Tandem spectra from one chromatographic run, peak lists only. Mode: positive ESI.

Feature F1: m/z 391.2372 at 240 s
129.092  28
155.105  25
168.109  25
184.078  32
186.068  32
355.210  38
373.215  100
374.224  37
381.096  30
389.202  29

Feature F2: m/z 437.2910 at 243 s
239.159  22
249.132  23
295.099  21
307.210  28
378.161  23
401.232  23
416.771  22
419.240  29
426.214  27
435.268  100

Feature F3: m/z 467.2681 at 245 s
111.052  46
180.082  50
188.030  44
251.128  44
252.144  43
293.105  56
322.211  50
435.234  43
465.243  77
467.262  100

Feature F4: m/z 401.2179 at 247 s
99.931  42
173.068  43
177.055  53
183.161  42
237.068  50
251.068  40
267.157  40
270.096  50
342.188  45
401.223  100

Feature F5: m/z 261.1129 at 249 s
148.014  14
173.897  17
190.091  18
205.094  13
216.062  17
217.152  18
218.109  17
228.090  15
242.027  14
261.110  100

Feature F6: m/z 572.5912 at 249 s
124.080  65
199.124  61
243.151  100
287.185  68
309.195  65
358.149  71
375.234  64
503.310  72
567.112  74
569.349  77

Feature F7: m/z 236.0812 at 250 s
99.040  13
105.039  12
111.044  12
138.999  11
155.067  12
163.076  54
175.088  13
192.066  13
195.031  12
236.081  100

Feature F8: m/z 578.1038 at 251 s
133.089  78
146.092  47
243.147  100
307.168  50
443.167  49
504.657  50
520.985  43
528.013  47
558.331  52
576.592  43

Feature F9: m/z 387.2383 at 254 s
125.096  63
149.026  55
171.103  57
191.107  61
193.074  72
209.117  100
237.050  58
237.096  70
323.087  62
364.197  60

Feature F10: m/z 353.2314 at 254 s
105.067  12
143.080  13
169.117  11
225.175  11
236.101  11
244.190  12
311.168  13
334.170  12
351.225  22
353.231  100

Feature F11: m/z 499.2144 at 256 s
183.080  47
189.051  49
205.017  49
209.147  46
221.096  48
306.102  46
446.311  49
451.193  71
476.753  49
497.238  100

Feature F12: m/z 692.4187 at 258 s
131.055  75
144.080  64
326.077  68
499.293  65
607.215  72
634.688  100
677.187  65
681.139  89
688.665  75
689.391  68

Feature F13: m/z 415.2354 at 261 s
191.072  17
221.093  15
227.122  18
263.087  15
319.082  18
385.151  16
393.006  17
413.214  17
413.343  17
415.232  100

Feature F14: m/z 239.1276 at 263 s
81.935  17
105.036  16
141.019  16
144.077  19
152.068  21
188.046  17
193.124  23
193.157  16
197.105  18
239.125  100

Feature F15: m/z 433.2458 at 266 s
135.001  14
227.126  82
228.128  15
229.083  12
241.135  12
245.139  33
246.144  14
397.219  21
413.159  13
415.233  100

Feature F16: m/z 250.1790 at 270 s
182.959  10
193.977  8
194.104  8
208.943  8
215.150  8
219.101  8
220.105  9
231.121  9
234.879  8
250.178  100

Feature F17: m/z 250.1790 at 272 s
76.940  65
115.107  35
133.963  79
152.093  42
160.049  92
230.115  100
231.138  90
248.128  73

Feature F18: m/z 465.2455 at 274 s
80.908  55
125.105  56
153.052  63
185.119  50
207.077  57
267.154  54
416.865  61
456.705  57
463.289  100
465.239  88

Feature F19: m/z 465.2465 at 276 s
124.074  25
177.090  31
192.770  24
356.152  24
364.223  24
383.665  25
445.227  23
463.239  35
463.266  43
465.243  100

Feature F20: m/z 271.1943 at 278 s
107.084  61
158.958  100
178.058  62
211.210  60
225.032  63
229.068  51
233.119  50
240.232  54
251.083  62
252.103  60

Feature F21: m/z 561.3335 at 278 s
151.108  35
221.141  35
263.145  35
265.141  38
391.217  38
403.235  35
483.149  35
527.326  40
559.328  42
561.337  100

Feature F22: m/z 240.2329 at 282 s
160.104  10
161.133  17
164.059  8
169.995  15
177.962  12
181.044  18
226.057  11
228.108  14
240.232  100

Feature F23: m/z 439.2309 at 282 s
109.099  31
221.784  31
223.161  34
253.143  31
301.250  31
309.083  31
368.024  32
379.168  31
437.242  73
439.229  100

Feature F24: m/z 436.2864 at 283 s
106.938  93
109.027  88
193.129  83
227.123  80
265.987  80
314.163  100
413.685  88
433.259  80
434.249  78
434.346  83

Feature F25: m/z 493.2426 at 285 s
83.074  15
120.000  16
235.829  14
306.151  13
316.241  15
323.996  12
449.010  14
487.296  15
491.303  29
493.242  100

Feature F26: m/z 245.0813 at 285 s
95.081  90
148.027  66
151.010  100
160.074  64
176.997  85
180.127  88
205.100  83
207.140  85
209.113  71
227.166  64

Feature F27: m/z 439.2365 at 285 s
100.107  33
167.071  40
207.077  28
263.152  26
347.221  26
394.132  34
423.232  50
436.275  38
437.253  32
439.234  100

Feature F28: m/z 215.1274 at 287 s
105.054  100
109.100  67
140.038  67
163.145  56
171.095  67
172.951  63
184.110  81
197.152  72
199.136  78
202.115  65

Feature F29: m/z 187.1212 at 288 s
118.969  35
124.077  51
128.945  36
139.099  59
139.147  33
151.113  38
155.058  45
178.063  57
185.116  41
187.120  100

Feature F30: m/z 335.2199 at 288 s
114.996  28
155.087  27
183.975  25
199.043  20
219.107  23
263.003  25
316.159  22
316.283  24
321.133  23
335.221  100

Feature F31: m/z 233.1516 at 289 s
119.078  28
172.172  22
177.917  27
189.954  22
191.978  28
198.115  28
211.129  25
221.111  23
231.097  26
233.148  100

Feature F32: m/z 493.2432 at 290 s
165.124  14
181.047  14
183.104  14
209.113  13
213.973  14
328.222  14
437.259  14
459.470  14
491.286  35
493.242  100

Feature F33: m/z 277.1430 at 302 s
142.080  29
173.050  34
203.104  20
221.197  17
237.040  17
238.938  23
267.141  23
275.097  12
277.139  100

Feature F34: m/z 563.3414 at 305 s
140.108  17
179.042  18
196.092  18
240.821  16
245.143  16
277.230  16
389.212  17
560.331  18
561.343  27
563.343  100

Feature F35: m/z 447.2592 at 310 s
84.958  54
133.089  46
169.980  51
265.150  45
326.660  46
432.209  50
445.185  49
445.227  49
445.268  44
447.259  100

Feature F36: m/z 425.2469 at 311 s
133.093  28
171.131  55
203.022  31
253.197  29
305.208  30
307.099  31
318.165  29
339.103  30
423.231  100
425.245  78

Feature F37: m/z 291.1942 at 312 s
160.137  91
230.062  69
251.118  69
257.037  90
261.096  69
272.118  71
275.121  91
281.976  74
288.284  100
289.018  78

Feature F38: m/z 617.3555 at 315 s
138.099  54
189.134  57
190.121  70
305.173  56
361.153  54
431.264  81
490.134  53
520.621  62
614.336  64
615.339  100

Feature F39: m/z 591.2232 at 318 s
133.075  38
201.098  36
217.128  36
247.060  100
327.170  36
437.189  50
547.320  38
588.297  38
589.314  35
591.215  45

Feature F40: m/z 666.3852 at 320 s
165.085  13
199.164  22
380.211  19
437.183  15
663.137  13
663.372  20
663.762  13
663.907  33
664.398  36
666.379  100

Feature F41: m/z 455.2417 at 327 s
126.102  15
172.914  14
203.064  12
291.075  13
397.164  13
402.720  14
413.301  12
414.272  15
444.752  13
455.240  100

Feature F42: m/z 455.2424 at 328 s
118.939  29
119.086  24
253.214  26
305.354  31
354.902  25
399.146  24
452.382  26
453.279  49
453.330  24
455.236  100

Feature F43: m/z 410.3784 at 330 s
88.109  79
276.128  80
295.188  80
320.195  100
324.272  79
325.201  87
347.959  89
365.668  92
369.170  93
377.700  84

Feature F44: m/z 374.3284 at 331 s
105.031  21
149.060  100
150.061  13
255.230  47
256.232  25
269.277  12
321.275  12
355.236  13
359.248  13
374.325  76

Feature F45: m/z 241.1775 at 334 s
125.101  25
131.001  23
162.059  26
190.091  20
214.168  23
221.185  19
223.131  25
229.089  23
239.096  23
241.177  100

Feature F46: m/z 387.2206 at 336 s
121.102  36
136.920  42
154.931  38
191.109  100
219.826  43
237.148  64
251.108  45
298.788  38
341.134  49
350.268  42

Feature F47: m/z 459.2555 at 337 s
135.081  33
210.976  33
273.186  28
274.137  30
337.115  31
375.205  31
414.167  31
448.757  40
457.003  37
459.255  100

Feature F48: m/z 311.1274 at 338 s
107.084  23
142.936  41
210.092  21
216.123  29
230.166  26
240.241  24
263.119  23
277.210  21
296.293  20
311.123  100

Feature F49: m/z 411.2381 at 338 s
118.092  20
223.149  18
229.119  17
285.798  16
332.276  15
349.847  14
351.144  17
374.161  15
409.210  18
411.237  100

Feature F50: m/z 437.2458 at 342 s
193.877  7
199.168  31
210.115  6
241.133  8
305.681  7
415.732  7
426.255  10
434.768  6
435.264  18
437.242  100

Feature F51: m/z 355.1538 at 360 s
269.240  16
305.243  16
313.182  20
314.184  24
326.142  18
332.963  16
335.236  16
338.345  35
346.005  18
355.152  100

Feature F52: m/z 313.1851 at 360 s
94.117  40
118.921  34
121.104  56
132.076  37
153.811  37
209.113  34
217.093  50
219.180  35
275.031  48
313.181  100

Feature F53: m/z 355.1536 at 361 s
136.076  37
175.143  37
195.156  36
270.178  39
297.298  36
313.185  82
314.174  70
315.180  39
339.341  54
355.149  100

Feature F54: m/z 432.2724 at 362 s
109.106  24
131.119  25
233.083  21
349.137  42
351.134  26
353.228  21
367.145  34
429.173  20
430.304  24
432.268  100

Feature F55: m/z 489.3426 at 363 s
245.077  9
333.213  8
337.273  8
409.253  10
409.297  8
416.674  10
440.452  9
461.101  8
487.270  9
489.339  100

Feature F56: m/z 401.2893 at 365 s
98.109  22
283.207  18
283.264  100
296.292  23
309.174  23
317.704  19
355.968  18
366.738  20
399.354  26
401.286  95

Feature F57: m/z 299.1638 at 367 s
112.116  74
188.139  64
191.179  85
195.098  67
195.129  75
211.071  100
222.980  54
243.118  64
259.061  67
283.167  64

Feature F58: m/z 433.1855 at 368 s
124.079  71
155.120  97
212.943  100
216.121  77
267.076  87
283.268  84
342.214  87
371.225  73
411.172  95
431.306  79

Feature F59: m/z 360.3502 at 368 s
135.131  56
225.116  52
232.063  65
247.141  84
248.005  56
268.102  72
295.150  55
298.277  56
358.291  100
358.328  55

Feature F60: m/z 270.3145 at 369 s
98.985  76
125.096  66
166.118  70
186.954  81
206.213  66
213.118  76
229.081  69
233.186  100
246.963  69
250.170  66

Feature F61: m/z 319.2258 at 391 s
177.090  67
219.985  78
259.141  100
274.137  67
279.189  83
279.918  100
299.140  70
316.981  69
317.165  94
317.205  78

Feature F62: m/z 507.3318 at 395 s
134.999  5
135.080  5
155.072  5
259.112  5
309.277  8
331.682  6
421.215  6
453.224  5
504.335  6
507.328  100

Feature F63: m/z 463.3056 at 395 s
193.124  8
256.983  6
321.250  5
359.717  7
377.191  5
378.189  5
401.224  6
445.995  7
461.284  14
463.301  100

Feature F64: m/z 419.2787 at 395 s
135.004  11
283.265  12
284.267  20
297.301  9
400.303  10
415.821  9
416.373  38
417.295  15
417.374  50
419.275  100

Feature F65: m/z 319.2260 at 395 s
159.111  32
199.147  39
228.972  32
245.065  23
266.257  41
279.232  30
311.674  30
316.771  44
317.324  25
319.224  100

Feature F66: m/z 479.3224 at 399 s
177.107  49
294.217  66
321.225  44
395.226  55
446.277  56
446.776  56
476.289  81
476.785  50
477.753  67
479.327  100

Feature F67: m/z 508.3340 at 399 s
127.121  13
155.100  13
166.090  16
170.187  15
171.136  13
188.090  13
309.278  39
417.259  14
463.210  14
508.329  100

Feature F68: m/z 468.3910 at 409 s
259.246  17
265.147  15
267.193  15
283.173  25
310.193  15
451.360  100
465.271  21
465.788  15
466.265  31
468.385  23

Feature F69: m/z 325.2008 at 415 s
118.085  7
235.200  8
265.167  8
267.151  6
269.138  8
285.194  7
285.272  13
291.272  7
299.257  7
325.199  100

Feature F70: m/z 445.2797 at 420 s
280.070  6
351.200  6
371.145  6
378.977  7
442.381  14
443.267  10
443.338  80
443.435  7
443.767  7
445.276  100

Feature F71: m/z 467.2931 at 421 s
165.080  41
232.117  51
239.153  45
255.229  98
287.166  41
329.077  48
423.755  44
431.289  46
465.272  100
465.773  48

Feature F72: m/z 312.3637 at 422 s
156.999  6
183.163  7
205.094  6
230.105  6
241.884  6
251.149  6
268.270  6
283.136  8
297.256  7
312.361  100

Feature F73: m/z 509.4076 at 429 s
133.085  92
177.111  91
239.150  53
267.170  58
283.264  58
301.177  51
327.203  100
347.276  54
422.372  54
493.373  53

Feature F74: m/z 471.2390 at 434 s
133.086  12
142.937  11
176.224  14
229.927  12
304.960  11
307.171  12
332.937  10
349.207  10
468.751  11
471.237  100

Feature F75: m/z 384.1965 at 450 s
136.981  55
272.063  100
296.896  50
312.377  60
314.996  56
330.870  64
338.337  49
356.880  72
365.801  57
368.396  46

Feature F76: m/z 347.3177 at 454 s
106.038  33
111.115  35
133.086  43
141.158  35
151.094  100
153.130  31
211.132  26
264.959  31
285.264  40
291.785  40

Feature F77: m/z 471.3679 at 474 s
137.132  3
183.926  2
320.014  2
324.680  3
342.214  2
392.150  2
401.945  2
432.245  2
462.657  3
471.365  100

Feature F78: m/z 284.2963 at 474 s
106.075  9
130.998  9
163.147  9
181.159  10
215.065  11
230.087  10
247.244  9
274.942  9
282.203  9
284.295  100

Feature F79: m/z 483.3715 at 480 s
227.128  6
228.120  5
274.839  6
415.346  5
481.270  8
481.322  6
481.361  8
481.366  6
481.819  6
483.367  100

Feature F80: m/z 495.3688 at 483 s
77.960  9
157.099  9
188.975  10
327.051  9
347.172  11
399.221  11
458.378  10
493.294  11
493.807  11
495.365  100

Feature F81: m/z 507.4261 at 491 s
133.084  78
134.094  48
157.089  45
177.058  40
177.112  74
195.132  39
264.202  53
283.177  100
314.306  55
507.428  97

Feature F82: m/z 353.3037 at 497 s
225.077  4
295.282  6
312.173  4
313.291  11
331.300  14
332.297  5
332.716  5
334.185  4
338.352  4
353.301  100

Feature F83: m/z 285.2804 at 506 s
107.086  53
146.130  29
149.143  20
163.145  49
173.153  36
201.901  47
226.216  38
239.135  40
285.278  100

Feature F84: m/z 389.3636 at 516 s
101.095  32
117.086  71
127.146  43
139.149  29
141.160  58
197.226  100
255.269  46
256.273  50
313.308  77
314.306  43

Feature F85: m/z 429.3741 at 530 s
127.056  4
144.061  4
171.121  4
194.931  5
226.951  6
245.189  4
386.876  4
411.355  5
427.362  6
429.372  100

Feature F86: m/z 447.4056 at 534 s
113.134  43
117.091  32
127.148  30
135.001  31
141.165  60
197.227  100
255.266  83
313.307  70
371.238  29
381.331  31

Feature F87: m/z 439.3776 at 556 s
263.165  8
307.022  6
352.051  6
369.300  6
373.127  6
373.196  5
391.210  6
406.217  8
437.239  18
439.376  100

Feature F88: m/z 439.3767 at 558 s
133.979  16
179.047  13
202.987  14
269.305  15
270.973  15
318.019  14
371.190  14
389.172  13
437.232  32
439.378  100

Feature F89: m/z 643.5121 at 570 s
267.968  10
421.891  9
578.861  13
599.716  12
609.341  10
640.490  32
641.428  11
641.502  9
641.941  18
643.510  100

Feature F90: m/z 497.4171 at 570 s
156.989  11
226.797  11
226.950  38
362.956  13
363.935  16
465.239  17
494.250  14
494.312  11
495.398  15
497.414  100

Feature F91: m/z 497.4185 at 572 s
90.976  7
128.056  5
223.039  5
226.950  16
251.248  7
295.944  5
335.189  5
410.131  6
455.291  5
497.418  100

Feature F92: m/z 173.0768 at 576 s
120.903  9
130.955  3
159.101  7
173.078  100

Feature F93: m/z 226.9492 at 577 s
90.972  60
157.077  63
158.964  100
159.941  15
182.085  45
186.033  57
186.111  34
212.143  40
225.117  70

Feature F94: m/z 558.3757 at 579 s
255.235  19
376.846  19
420.873  31
422.872  20
534.642  19
546.460  20
555.396  20
556.353  26
556.854  42
558.373  100

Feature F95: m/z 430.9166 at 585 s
158.968  24
226.951  100
294.941  26
297.916  30
311.292  32
312.874  22
362.926  50
428.230  26
429.245  24
429.323  72

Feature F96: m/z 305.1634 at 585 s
114.987  85
132.984  63
151.816  100
154.818  53
202.023  39
206.846  8
303.099  79
303.144  69
303.344  19

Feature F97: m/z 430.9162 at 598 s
158.968  15
204.949  11
212.070  15
226.953  100
227.956  12
294.941  12
362.933  9
428.305  12
429.315  13
429.384  11

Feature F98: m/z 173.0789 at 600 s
84.281  55
173.080  100

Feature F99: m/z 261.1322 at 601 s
183.719  3
194.121  27
203.734  18
243.435  26
259.116  38
261.133  100

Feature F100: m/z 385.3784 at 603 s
131.076  22
227.100  19
322.311  18
324.324  84
325.318  37
360.250  19
383.147  18
383.190  19
383.249  21
385.376  100

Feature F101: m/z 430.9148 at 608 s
158.965  10
224.028  9
226.952  100
226.996  8
227.955  17
265.988  6
293.076  6
295.113  6
428.220  6
428.296  6

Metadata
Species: Homo sapiens
Instrument: maXis
Run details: material: skin swab
Dataset: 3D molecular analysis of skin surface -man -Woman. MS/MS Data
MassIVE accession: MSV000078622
